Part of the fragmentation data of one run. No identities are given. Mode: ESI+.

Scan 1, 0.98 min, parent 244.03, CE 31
mz_values: [112.09]
intensity_values: [100]

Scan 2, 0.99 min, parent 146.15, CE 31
mz_values: [60.20,85.15,86.13,87.10,88.22,99.14,104.17,105.15,111.11,127.07,128.16,129.08,130.09,146.24]
intensity_values: [13,33,31,79,3,7,70,3,3,30,100,52,3,2]

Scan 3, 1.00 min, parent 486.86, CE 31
mz_values: [244.02]
intensity_values: [100]

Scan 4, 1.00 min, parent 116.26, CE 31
mz_values: [57.28,70.17,73.01,85.12,87.09,88.07,98.11,99.03,116.17]
intensity_values: [2,100,6,5,3,7,7,8,3]

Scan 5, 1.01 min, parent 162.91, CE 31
mz_values: [89.07,101.18,103.15,105.07,107.07,116.14,117.11,120.08,121.14,127.15,130.09,131.13,134.09,135.04,144.09,145.09,147.06]
intensity_values: [29,7,3,3,100,11,30,10,4,7,10,4,3,7,24,28,4]

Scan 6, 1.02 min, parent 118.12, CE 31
mz_values: [72.13]
intensity_values: [100]

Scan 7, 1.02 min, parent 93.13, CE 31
mz_values: [57.16,75.14]
intensity_values: [12,100]

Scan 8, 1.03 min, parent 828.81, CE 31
mz_values: [324.79,486.73,632.24,648.80,649.72,680.53,758.48,793.50,810.95]
intensity_values: [22,39,21,100,19,20,91,38,16]

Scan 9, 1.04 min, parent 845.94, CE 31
mz_values: [565.13,624.32,648.98,666.33,681.53,684.03,748.22,828.57,829.29]
intensity_values: [73,21,100,30,29,21,19,36,27]

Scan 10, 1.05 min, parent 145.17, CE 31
mz_values: [85.10,86.10,98.22,99.09,103.21,127.04]
intensity_values: [100,7,3,10,5,71]

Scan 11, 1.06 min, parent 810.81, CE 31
mz_values: [324.29,325.19,486.26,487.06,648.46,649.28,747.11,749.31,789.58,791.49,793.32]
intensity_values: [50,79,100,18,70,6,19,30,17,6,17]

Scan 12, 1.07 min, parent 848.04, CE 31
mz_values: [272.19,344.20,353.22,434.20,434.82,486.69,487.71,587.20,596.23,648.10,648.84,649.79,666.69,667.69,668.46,677.18,686.25,728.40,737.35,747.25,758.28,767.41,810.56,811.75,818.30,818.92,828.74,829.83]
intensity_values: [7,19,12,100,10,14,9,5,9,6,12,29,8,15,12,9,24,7,7,6,70,74,6,35,17,4,15,62]

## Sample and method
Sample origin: Rattus norvegicus
Instrument: Thermo Q Exactive Orbitrap
Sample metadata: method: positive mode, reversed phase C18-PFP; material: brain tissue; chromatography: Reversed phase; ACE Excel 2 C18-PFP (100 x 2.1mm, 2um)
Title: Cocaine administration and withdrawal
